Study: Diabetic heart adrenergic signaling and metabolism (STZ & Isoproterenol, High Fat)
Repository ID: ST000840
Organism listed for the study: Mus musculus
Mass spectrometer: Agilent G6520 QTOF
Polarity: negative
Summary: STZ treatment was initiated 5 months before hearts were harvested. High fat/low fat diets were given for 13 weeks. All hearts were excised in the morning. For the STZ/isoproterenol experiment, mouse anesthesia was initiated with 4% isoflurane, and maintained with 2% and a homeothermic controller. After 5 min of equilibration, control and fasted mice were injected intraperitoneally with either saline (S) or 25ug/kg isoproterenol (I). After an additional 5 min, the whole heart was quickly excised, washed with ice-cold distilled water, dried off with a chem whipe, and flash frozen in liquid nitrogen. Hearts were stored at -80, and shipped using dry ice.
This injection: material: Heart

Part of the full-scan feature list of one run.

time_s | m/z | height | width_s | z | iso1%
1136 | 433.309 | 4.7e3 | 7 | - | -
1136 | 407.294 | 4.4e3 | 6 | 1 | 28
1136 | 712.144 | 3.0e3 | 10 | 1 | 31
1137 | 489.289 | 1.9e3 | 10 | - | -
1140 | 366.893 | 1.4e3 | 5 | - | -
1142 | 287.913 | 2.2e3 | 19 | - | -
1144 | 288.911 | 5.6e3 | 19 | - | -
1144 | 407.281 | 4.6e3 | 132 | 1 | 28
1144 | 461.272 | 2.9e3 | 152 | - | -
1147 | 433.297 | 4.3e3 | 142 | - | -
1149 | 229.012 | 1.5e4 | 8 | - | -
1149 | 408.282 | 1.4e3 | 105 | - | -
1150 | 96.971 | 5.3e3 | 11 | - | -
1150 | 384.968 | 1.9e3 | 10 | - | -
1151 | 171.007 | 2.4e4 | 8 | 1 | 5
1151 | 489.280 | 1.9e3 | 79 | - | -
1151 | 248.981 | 1.6e3 | 10 | - | -
1151 | 192.989 | 1.6e3 | 7 | - | -
1151 | 78.960 | 1.5e3 | 9 | - | -
1152 | 326.963 | 4.3e3 | 7 | 1 | 21
1152 | 138.978 | 3.2e3 | 12 | - | -
1154 | 259.023 | 2.2e4 | 9 | 1 | 8
1154 | 265.043 | 1.1e4 | 10 | - | -
1154 | 260.024 | 1.6e3 | 12 | - | -
1155 | 391.573 | 2.3e3 | 10 | 2 | 38
1155 | 316.982 | 1.3e3 | 9 | - | -
1156 | 289.034 | 2.0e4 | 10 | 1 | 9
1156 | 806.122 | 9.2e3 | 5 | 1 | 30
1157 | 784.150 | 4.5e4 | 10 | 1 | 34
1157 | 176.899 | 1.5e3 | 27 | - | -
1157 | 198.998 | 1.5e3 | 7 | - | -
1159 | 449.291 | 1.5e3 | 31 | - | -
1159 | 447.275 | 1.5e3 | 112 | - | -
1162 | 434.298 | 1.5e3 | 29 | - | -
1163 | 194.909 | 6.1e3 | 100 | - | -
1164 | 664.117 | 4.1e3 | 10 | 1 | 28
1164 | 118.943 | 3.9e3 | 8 | - | -
1164 | 252.915 | 1.6e3 | 10 | - | -
1169 | 309.102 | 1.6e3 | 15 | - | -
1172 | 198.955 | 4.5e3 | 23 | - | -
1172 | 366.924 | 4.1e3 | 11 | - | -
1172 | 487.284 | 2.9e3 | 152 | - | -
1172 | 270.937 | 2.4e3 | 9 | - | -
1172 | 463.270 | 1.5e3 | 32 | - | -
1173 | 288.944 | 1.2e4 | 4 | - | -
1173 | 287.939 | 2.7e3 | 9 | - | -
1173 | 348.915 | 1.8e3 | 9 | - | -
1177 | 449.291 | 1.8e3 | 106 | - | -
1180 | 293.891 | 1.4e3 | 63 | - | -
1181 | 234.923 | 5.6e3 | 178 | - | -
1183 | 275.221 | 1.4e3 | 144 | - | -
1186 | 176.899 | 1.4e3 | 24 | - | -
1189 | 360.074 | 2.7e3 | 11 | - | -
1190 | 346.056 | 4.5e4 | 9 | 1 | 13
1190 | 368.038 | 3.1e3 | 9 | - | -
1190 | 383.057 | 1.5e3 | 8 | - | -
1191 | 361.075 | 2.3e4 | 10 | - | -
1191 | 404.015 | 1.8e3 | 10 | 1 | 29
1201 | 257.926 | 1.8e3 | 77 | - | -
1205 | 112.938 | 3.3e3 | 12 | - | -
1206 | 165.019 | 1.7e3 | 9 | - | -
1206 | 463.276 | 1.4e3 | 7 | 1 | 27
1208 | 121.030 | 2.3e3 | 8 | - | -
1208 | 366.890 | 1.8e3 | 69 | - | -
1210 | 259.921 | 1.3e3 | 44 | - | -
1211 | 288.911 | 6.6e3 | 139 | - | -
1215 | 268.902 | 1.4e3 | 84 | - | -
1223 | 233.925 | 6.5e3 | 178 | - | -
1224 | 214.915 | 3.1e3 | 177 | - | -
1225 | 434.297 | 1.5e3 | 94 | - | -
1226 | 210.933 | 3.9e3 | 178 | - | -
1226 | 310.903 | 3.8e3 | 151 | - | -
1226 | 489.280 | 1.6e3 | 93 | - | -
1231 | 232.925 | 3.9e4 | 180 | - | -
1233 | 286.913 | 1.3e4 | 177 | - | -
1234 | 463.271 | 1.6e3 | 78 | 1 | 29
1237 | 116.961 | 1.6e3 | 16 | - | -
1238 | 292.892 | 6.4e3 | 153 | - | -
1239 | 287.913 | 2.5e3 | 137 | - | -
1239 | 370.869 | 1.4e3 | 55 | - | -
1240 | 364.890 | 3.5e3 | 152 | - | -
1240 | 311.906 | 1.3e3 | 44 | - | -
1241 | 208.935 | 8.4e3 | 179 | - | -
1241 | 116.956 | 1.4e3 | 10 | - | -
1242 | 257.928 | 1.5e3 | 16 | - | -
1250 | 362.052 | 3.3e4 | 10 | 1 | 14
1251 | 384.033 | 3.8e3 | 10 | 1 | 21
1256 | 194.907 | 1.9e4 | 21 | - | -
1256 | 176.897 | 4.1e3 | 24 | - | -
1256 | 274.882 | 2.7e3 | 39 | - | -
1257 | 272.884 | 1.2e4 | 22 | - | -
1257 | 134.895 | 6.7e3 | 13 | - | -
1257 | 116.931 | 3.8e3 | 25 | - | -
1257 | 195.907 | 3.5e3 | 17 | - | -
1257 | 273.884 | 2.9e3 | 23 | - | -
1257 | 136.893 | 2.0e3 | 18 | - | -
1258 | 196.905 | 3.5e3 | 126 | - | -
1258 | 270.895 | 1.3e3 | 8 | - | -
1260 | 350.861 | 3.0e3 | 23 | 1 | 30
1261 | 116.961 | 1.6e3 | 25 | - | -
